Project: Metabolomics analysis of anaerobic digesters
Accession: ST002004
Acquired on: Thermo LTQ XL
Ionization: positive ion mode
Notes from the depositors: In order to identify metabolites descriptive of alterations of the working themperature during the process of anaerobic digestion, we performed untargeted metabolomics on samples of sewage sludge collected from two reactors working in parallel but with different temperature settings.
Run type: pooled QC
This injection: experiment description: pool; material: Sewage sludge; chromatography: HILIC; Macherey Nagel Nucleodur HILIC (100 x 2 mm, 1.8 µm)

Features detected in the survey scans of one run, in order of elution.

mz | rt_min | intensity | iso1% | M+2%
302.207 | 9.00 | 2.9e4 | - | -
599.378 | 9.00 | 2.7e4 | - | -
563.349 | 9.00 | 1.3e4 | - | -
233.149 | 9.02 | 9.0e4 | 9 | -
325.072 | 9.02 | 2.6e4 | - | -
621.392 | 9.02 | 2.0e4 | - | -
98.975 | 9.02 | 1.8e4 | - | -
631.857 | 9.02 | 1.5e4 | - | -
129.102 | 9.02 | 9.0e3 | - | -
139.990 | 9.02 | 7.8e3 | - | -
146.093 | 9.03 | 1.5e4 | - | -
595.828 | 9.03 | 1.3e4 | - | -
289.113 | 9.03 | 8.2e3 | - | -
164.116 | 9.06 | 1.3e4 | - | -
162.148 | 9.08 | 1.5e4 | - | -
584.279 | 9.08 | 7.7e3 | - | -
609.844 | 9.09 | 1.7e4 | - | -
411.321 | 9.09 | 1.1e4 | - | -
59.065 | 9.09 | 1.0e4 | - | -
109.076 | 9.09 | 9.7e3 | - | -
286.098 | 9.09 | 9.0e3 | - | -
123.091 | 9.11 | 3.3e5 | - | -
632.359 | 9.11 | 1.5e4 | - | -
139.050 | 9.11 | 1.4e4 | - | -
642.322 | 9.11 | 1.2e4 | 79 | -
654.372 | 9.11 | 1.2e4 | - | -
158.984 | 9.11 | 1.1e4 | - | -
64.015 | 9.14 | 1.1e5 | - | -
164.113 | 9.14 | 2.1e4 | - | -
621.894 | 9.14 | 1.5e4 | - | -
77.071 | 9.14 | 8.6e3 | - | -
568.331 | 9.14 | 8.5e3 | - | -
195.043 | 9.14 | 7.7e3 | - | -
116.081 | 9.15 | 8.1e3 | - | -
114.091 | 9.18 | 1.2e4 | - | -
234.917 | 9.18 | 9.2e3 | - | -
585.865 | 9.18 | 8.2e3 | - | -
60.044 | 9.20 | 3.3e5 | - | -
140.001 | 9.20 | 2.4e5 | - | -
247.166 | 9.20 | 1.2e4 | - | -
199.180 | 9.20 | 1.1e4 | - | -
203.139 | 9.21 | 1.3e5 | - | -
653.870 | 9.21 | 1.5e4 | - | -
291.083 | 9.21 | 1.0e4 | - | -
181.028 | 9.23 | 1.9e5 | - | -
118.086 | 9.23 | 1.1e5 | - | -
335.110 | 9.23 | 2.3e4 | - | -
643.406 | 9.23 | 1.7e4 | 59 | -
59.053 | 9.23 | 1.5e4 | - | -
59.066 | 9.23 | 1.3e4 | - | -
664.336 | 9.23 | 1.3e4 | - | -
59.073 | 9.23 | 1.2e4 | - | -
289.113 | 9.23 | 9.7e3 | - | -
297.991 | 9.24 | 2.6e4 | - | -
98.975 | 9.24 | 1.2e4 | - | -
171.132 | 9.24 | 8.7e3 | - | -
114.892 | 9.24 | 8.3e3 | - | -
77.071 | 9.24 | 7.7e3 | - | -
123.091 | 9.27 | 2.5e5 | - | -
359.229 | 9.27 | 1.3e4 | - | -
204.016 | 9.27 | 1.3e4 | - | -
213.934 | 9.27 | 1.2e4 | - | -
60.044 | 9.29 | 3.1e5 | - | -
288.191 | 9.29 | 1.6e4 | - | -
158.985 | 9.29 | 8.6e3 | - | -
81.044 | 9.30 | 9.9e3 | - | -
200.027 | 9.30 | 9.5e3 | - | -
243.287 | 9.30 | 9.2e3 | - | -
126.022 | 9.32 | 1.0e4 | - | -
60.044 | 9.33 | 3.4e5 | - | -
325.073 | 9.33 | 4.3e4 | - | -
206.046 | 9.33 | 1.1e4 | - | -
240.999 | 9.33 | 9.3e3 | - | -
140.001 | 9.35 | 2.5e5 | 4 | -
158.996 | 9.35 | 9.7e4 | - | -
165.109 | 9.35 | 6.9e4 | - | -
182.081 | 9.35 | 4.0e4 | - | -
256.973 | 9.35 | 3.5e4 | - | -
179.048 | 9.35 | 3.4e4 | - | -
362.025 | 9.35 | 1.4e4 | - | -
179.035 | 9.35 | 1.3e4 | - | -
146.093 | 9.35 | 1.1e4 | - | -
326.065 | 9.36 | 2.9e4 | - | -
379.136 | 9.36 | 2.9e4 | - | -
268.097 | 9.36 | 2.6e4 | - | -
316.985 | 9.36 | 1.9e4 | - | -
256.964 | 9.36 | 1.7e4 | - | -
686.349 | 9.36 | 1.3e4 | - | -
607.377 | 9.36 | 1.2e4 | - | -
192.141 | 9.38 | 7.8e4 | - | -
81.987 | 9.38 | 5.0e4 | - | -
354.941 | 9.38 | 1.9e4 | - | -
336.253 | 9.38 | 1.1e4 | - | -
665.419 | 9.38 | 1.1e4 | 76 | -
568.331 | 9.38 | 9.9e3 | - | -
675.884 | 9.38 | 9.9e3 | - | -
345.213 | 9.38 | 9.6e3 | - | -
286.098 | 9.38 | 9.5e3 | - | -
193.141 | 9.38 | 9.1e3 | - | -
223.107 | 9.38 | 8.9e3 | - | -
196.952 | 9.39 | 1.2e5 | - | -
170.128 | 9.39 | 9.9e4 | - | -
199.039 | 9.39 | 3.7e4 | - | -
294.929 | 9.39 | 2.6e4 | - | -
164.106 | 9.39 | 2.4e4 | - | -
423.162 | 9.39 | 2.0e4 | - | -
330.042 | 9.39 | 1.9e4 | - | -
177.142 | 9.39 | 1.3e4 | - | -
198.950 | 9.39 | 9.9e3 | - | -
60.349 | 9.39 | 8.9e3 | - | -
348.053 | 9.41 | 2.0e4 | - | -
289.113 | 9.41 | 1.2e4 | - | -
399.999 | 9.41 | 1.1e4 | - | -
237.979 | 9.41 | 8.8e3 | - | -
661.868 | 9.41 | 7.7e3 | - | -
136.940 | 9.42 | 3.2e5 | - | -
165.109 | 9.42 | 8.4e4 | 11 | -
98.975 | 9.42 | 1.4e4 | - | -
290.171 | 9.42 | 1.1e4 | - | -
406.202 | 9.42 | 9.1e3 | - | -
676.386 | 9.42 | 8.3e3 | - | -
150.058 | 9.44 | 4.1e4 | - | -
304.063 | 9.44 | 1.4e4 | - | -
286.128 | 9.44 | 1.2e4 | - | -
611.355 | 9.44 | 1.1e4 | - | -
321.131 | 9.44 | 1.0e4 | - | -
237.090 | 9.44 | 9.5e3 | - | -
479.276 | 9.45 | 2.7e4 | - | -
286.098 | 9.45 | 1.4e4 | - | -
246.144 | 9.45 | 1.4e4 | - | -
200.019 | 9.45 | 1.3e4 | - | -
200.018 | 9.45 | 1.3e4 | - | -
317.218 | 9.45 | 1.1e4 | - | -
171.132 | 9.45 | 9.0e3 | - | -
643.906 | 9.45 | 8.5e3 | - | -
83.060 | 9.45 | 8.0e3 | - | -
697.899 | 9.47 | 1.3e4 | - | -
687.432 | 9.47 | 1.1e4 | - | -
324.992 | 9.47 | 8.0e3 | - | -
254.157 | 9.47 | 7.7e3 | - | -
112.895 | 9.48 | 3.0e4 | - | -
287.036 | 9.50 | 3.7e4 | - | -
286.102 | 9.50 | 1.1e4 | - | -
398.002 | 9.51 | 1.7e4 | - | -
708.363 | 9.51 | 9.5e3 | - | -
219.017 | 9.54 | 9.9e4 | - | -
219.134 | 9.54 | 6.2e4 | - | -
326.067 | 9.54 | 4.0e4 | - | -
324.063 | 9.54 | 1.3e4 | - | -
324.060 | 9.54 | 1.3e4 | - | -
709.446 | 9.54 | 1.2e4 | - | -
241.049 | 9.54 | 1.2e4 | - | -
309.098 | 9.54 | 8.6e3 | - | -
430.302 | 9.56 | 2.9e4 | - | -
138.938 | 9.56 | 2.7e4 | - | -
278.955 | 9.56 | 1.1e4 | - | -
480.279 | 9.56 | 1.1e4 | - | -
223.074 | 9.56 | 1.1e4 | - | -
330.043 | 9.56 | 1.0e4 | - | -
334.074 | 9.56 | 9.7e3 | - | -
158.985 | 9.56 | 8.8e3 | - | -
81.988 | 9.57 | 4.6e4 | - | -
204.141 | 9.57 | 2.1e4 | - | -
315.031 | 9.57 | 1.3e4 | - | -
220.075 | 9.57 | 1.1e4 | - | -
140.001 | 9.59 | 2.4e5 | - | -
286.107 | 9.59 | 3.2e4 | - | -
145.108 | 9.59 | 2.6e4 | - | -
326.073 | 9.59 | 1.0e4 | - | -
730.374 | 9.59 | 9.4e3 | - | -
74.096 | 9.60 | 1.4e5 | - | -
364.284 | 9.60 | 2.5e4 | - | -
410.205 | 9.60 | 8.9e3 | - | -
431.305 | 9.60 | 8.4e3 | - | -
192.141 | 9.62 | 7.2e4 | - | -
114.091 | 9.62 | 1.4e4 | - | -
267.172 | 9.62 | 8.5e3 | - | -
260.044 | 9.63 | 2.2e4 | - | -
435.250 | 9.63 | 1.9e4 | - | -
104.107 | 9.63 | 1.1e4 | - | -
467.189 | 9.63 | 1.1e4 | - | -
83.060 | 9.63 | 1.0e4 | - | -
182.031 | 9.63 | 8.6e3 | - | -
269.099 | 9.63 | 7.9e3 | - | -
118.086 | 9.65 | 2.0e5 | - | -
203.139 | 9.65 | 1.1e5 | - | -
326.067 | 9.65 | 4.2e4 | - | -
384.082 | 9.65 | 2.6e4 | - | -
212.087 | 9.65 | 2.2e4 | - | -
274.176 | 9.65 | 1.7e4 | - | -
286.128 | 9.65 | 1.6e4 | - | -
364.091 | 9.65 | 1.5e4 | - | -
114.893 | 9.65 | 1.2e4 | - | -
719.910 | 9.65 | 1.1e4 | - | -
256.939 | 9.65 | 9.4e3 | - | -
240.999 | 9.65 | 8.8e3 | - | -
136.940 | 9.66 | 3.3e5 | - | -
64.015 | 9.66 | 1.6e5 | - | -
218.033 | 9.66 | 4.4e4 | - | -
274.274 | 9.66 | 1.7e4 | - | -
222.152 | 9.66 | 1.0e4 | - | -
286.254 | 9.66 | 9.9e3 | - | -
124.086 | 9.66 | 9.3e3 | - | -
144.982 | 9.66 | 8.3e3 | - | -
88.075 | 9.68 | 1.0e5 | - | -
201.026 | 9.68 | 3.8e4 | 14 | -
79.990 | 9.68 | 1.5e4 | - | -
289.113 | 9.68 | 1.3e4 | - | -
324.076 | 9.68 | 1.2e4 | - | -
200.027 | 9.68 | 1.1e4 | - | -
180.978 | 9.69 | 1.8e4 | - | -
158.986 | 9.69 | 1.2e4 | - | -
362.269 | 9.69 | 7.7e3 | - | -
120.966 | 9.71 | 4.4e4 | - | -
334.053 | 9.71 | 1.8e4 | - | -
511.214 | 9.71 | 1.1e4 | - | -
316.063 | 9.74 | 3.5e4 | - | -
104.107 | 9.74 | 1.2e4 | - | -
221.095 | 9.74 | 8.2e3 | - | -
60.044 | 9.75 | 3.6e5 | - | -
332.058 | 9.77 | 3.2e5 | 9 | 7
370.014 | 9.77 | 3.8e4 | - | -
242.087 | 9.77 | 1.3e4 | - | -
304.186 | 9.77 | 1.1e4 | - | -
323.077 | 9.77 | 8.4e3 | - | -
349.084 | 9.78 | 3.9e4 | - | -
260.160 | 9.78 | 2.7e4 | - | -
115.086 | 9.78 | 1.1e4 | - | -
214.084 | 9.78 | 1.1e4 | - | -
164.120 | 9.78 | 1.1e4 | - | -
753.474 | 9.78 | 8.7e3 | - | -
246.206 | 9.80 | 3.4e4 | - | -
269.101 | 9.80 | 1.0e4 | - | -
182.031 | 9.80 | 8.7e3 | - | -
224.070 | 9.81 | 4.1e4 | - | -
567.328 | 9.83 | 2.6e4 | 27 | -
288.118 | 9.83 | 2.5e4 | - | -
343.003 | 9.83 | 2.5e4 | - | -
524.305 | 9.83 | 1.6e4 | - | -
299.036 | 9.83 | 1.3e4 | - | -
234.917 | 9.83 | 8.6e3 | - | -
407.970 | 9.83 | 8.4e3 | - | -
515.302 | 9.83 | 8.4e3 | - | -
305.047 | 9.84 | 1.1e5 | 12 | 10
322.073 | 9.84 | 7.0e4 | - | -
205.118 | 9.84 | 1.2e4 | - | -
151.096 | 9.84 | 8.7e3 | - | -
298.116 | 9.84 | 8.6e3 | - | -
64.015 | 9.86 | 1.6e5 | - | -
308.095 | 9.86 | 8.6e4 | - | -
268.097 | 9.86 | 3.2e4 | - | -
164.103 | 9.86 | 2.0e4 | - | -
286.097 | 9.86 | 1.4e4 | - | -
763.937 | 9.86 | 8.7e3 | - | -
523.302 | 9.87 | 3.3e4 | - | -
204.141 | 9.87 | 2.0e4 | - | -
72.080 | 9.87 | 1.6e4 | - | -
508.325 | 9.87 | 1.5e4 | - | -
183.047 | 9.87 | 9.2e3 | - | -
246.144 | 9.88 | 2.0e4 | - | -
156.042 | 9.88 | 1.7e4 | - | -
247.057 | 9.90 | 3.6e4 | - | -
305.087 | 9.90 | 1.1e4 | - | -
164.120 | 9.90 | 1.1e4 | - | -
263.178 | 9.91 | 8.7e4 | - | -
281.189 | 9.91 | 5.8e4 | 13 | -
609.176 | 9.91 | 3.5e4 | - | -
178.125 | 9.91 | 3.3e4 | - | -
286.105 | 9.91 | 3.1e4 | - | -
202.155 | 9.91 | 2.2e4 | - | -
449.217 | 9.93 | 7.4e4 | - | -
144.101 | 9.93 | 3.3e4 | - | -
378.979 | 9.93 | 2.1e4 | - | -
146.094 | 9.93 | 1.6e4 | - | -
330.151 | 9.93 | 1.6e4 | - | -
165.109 | 9.94 | 2.0e5 | 5 | -
222.112 | 9.94 | 1.5e4 | - | -
303.050 | 9.97 | 6.4e4 | - | -
320.076 | 9.97 | 2.9e4 | - | -
303.094 | 9.97 | 2.7e4 | - | -
361.121 | 9.97 | 1.8e4 | - | -
286.128 | 9.97 | 1.5e4 | - | -
303.076 | 9.99 | 2.0e5 | - | -
303.060 | 9.99 | 1.8e5 | 22 | -
303.058 | 9.99 | 1.4e5 | 29 | -
303.054 | 9.99 | 5.6e4 | - | -
320.085 | 9.99 | 5.4e4 | - | -
320.112 | 9.99 | 2.9e4 | - | -
643.084 | 9.99 | 2.1e4 | - | -
324.086 | 9.99 | 1.0e4 | - | -
321.090 | 10.00 | 4.0e4 | - | -
605.127 | 10.02 | 3.5e5 | 15 | -
630.668 | 10.02 | 3.2e4 | - | -
82.096 | 10.02 | 1.2e4 | - | -
321.090 | 10.03 | 4.2e4 | - | -
307.059 | 10.03 | 2.8e4 | - | -
414.321 | 10.03 | 2.4e4 | - | -
613.640 | 10.03 | 1.4e4 | - | -
151.096 | 10.03 | 1.3e4 | - | -
304.296 | 10.03 | 1.0e4 | - | -
304.063 | 10.05 | 6.1e4 | - | -
303.031 | 10.05 | 2.4e4 | - | -
305.056 | 10.05 | 1.5e4 | - | -
301.847 | 10.05 | 9.2e3 | - | -
303.082 | 10.06 | 7.7e4 | - | -
303.052 | 10.06 | 7.2e4 | - | -
303.084 | 10.06 | 6.1e4 | - | -
607.123 | 10.06 | 5.2e4 | - | -
320.081 | 10.06 | 4.0e4 | - | -
320.108 | 10.06 | 3.2e4 | - | -
320.077 | 10.06 | 3.2e4 | - | -
303.043 | 10.06 | 3.1e4 | - | -
320.067 | 10.06 | 1.4e4 | - | -
320.123 | 10.06 | 1.1e4 | - | -
268.103 | 10.08 | 8.2e4 | 11 | -
268.098 | 10.08 | 4.1e4 | - | -
289.113 | 10.08 | 2.5e4 | - | -
303.027 | 10.08 | 1.9e4 | - | -
319.928 | 10.08 | 1.4e4 | - | -
631.171 | 10.08 | 1.3e4 | - | -
303.013 | 10.08 | 1.2e4 | - | -
320.088 | 10.09 | 1.0e5 | - | -
320.104 | 10.09 | 5.6e4 | - | -
303.092 | 10.09 | 3.7e4 | - | -
303.088 | 10.09 | 3.5e4 | - | -
307.067 | 10.09 | 1.7e4 | - | -
320.072 | 10.09 | 1.5e4 | - | -
391.284 | 10.09 | 1.4e4 | - | -
303.116 | 10.11 | 1.5e4 | - | -
303.018 | 10.11 | 1.3e4 | - | -
165.109 | 10.12 | 1.2e5 | - | -
303.106 | 10.12 | 1.9e4 | - | -
286.107 | 10.14 | 5.2e4 | - | -
189.123 | 10.14 | 4.2e4 | - | -
304.078 | 10.14 | 1.8e4 | - | -
194.659 | 10.14 | 1.0e4 | - | -
270.093 | 10.14 | 9.8e3 | - | -
269.101 | 10.14 | 9.3e3 | - | -
502.373 | 10.15 | 3.1e4 | - | -
458.347 | 10.15 | 2.9e4 | - | -
370.295 | 10.15 | 2.4e4 | - | -
303.096 | 10.15 | 1.7e4 | - | -
150.094 | 10.15 | 1.3e4 | - | -
306.264 | 10.15 | 1.1e4 | - | -
303.048 | 10.16 | 2.9e4 | - | -
289.113 | 10.16 | 2.0e4 | - | -
303.099 | 10.16 | 1.7e4 | - | -
269.106 | 10.16 | 1.1e4 | - | -
301.052 | 10.16 | 8.7e3 | - | -
165.109 | 10.18 | 1.7e5 | 11 | -
229.154 | 10.18 | 2.1e4 | - | -
546.399 | 10.18 | 1.9e4 | - | -
289.110 | 10.18 | 1.3e4 | - | -
164.079 | 10.18 | 9.8e3 | - | -
164.140 | 10.18 | 9.3e3 | - | -
195.122 | 10.18 | 8.7e3 | - | -
168.123 | 10.18 | 7.7e3 | - | -
343.019 | 10.19 | 2.8e4 | - | -
222.112 | 10.19 | 1.9e4 | - | -
242.087 | 10.19 | 1.3e4 | - | -
260.160 | 10.19 | 1.3e4 | - | -
166.113 | 10.19 | 1.1e4 | - | -
77.071 | 10.19 | 9.3e3 | - | -
164.106 | 10.21 | 7.4e4 | - | -
325.072 | 10.21 | 3.0e4 | - | -
197.059 | 10.21 | 2.9e4 | - | -
343.023 | 10.21 | 2.5e4 | - | -
274.274 | 10.21 | 1.7e4 | - | -
286.099 | 10.22 | 1.8e4 | - | -
286.127 | 10.22 | 1.7e4 | - | -
164.099 | 10.22 | 1.3e4 | - | -
285.974 | 10.22 | 9.9e3 | - | -
60.044 | 10.24 | 3.9e5 | - | -
401.036 | 10.24 | 1.6e4 | - | -
342.027 | 10.25 | 3.9e4 | - | -
571.220 | 10.25 | 1.4e4 | - | -
219.017 | 10.27 | 4.5e4 | - | -
246.144 | 10.27 | 1.5e4 | - | -
166.116 | 10.27 | 9.5e3 | - | -
382.041 | 10.28 | 1.9e4 | - | -
450.216 | 10.28 | 1.4e4 | - | -
332.058 | 10.28 | 1.2e4 | - | -
164.106 | 10.30 | 7.8e4 | - | -
553.207 | 10.30 | 1.3e4 | - | -
331.171 | 10.30 | 1.2e4 | - | -
224.128 | 10.30 | 8.7e3 | - | -
165.109 | 10.31 | 3.2e5 | - | -
288.110 | 10.31 | 2.1e5 | - | -
164.113 | 10.31 | 1.1e5 | 14 | -
286.122 | 10.31 | 5.5e4 | - | -
263.178 | 10.31 | 5.1e4 | - | -
288.117 | 10.31 | 3.2e4 | - | -
164.104 | 10.31 | 2.9e4 | - | -
59.061 | 10.31 | 2.6e4 | - | -
269.097 | 10.31 | 1.3e4 | - | -
119.090 | 10.31 | 1.1e4 | - | -
146.099 | 10.31 | 1.0e4 | - | -
449.216 | 10.33 | 1.1e5 | 16 | 14
101.071 | 10.33 | 6.5e4 | - | -
178.125 | 10.33 | 3.8e4 | - | -
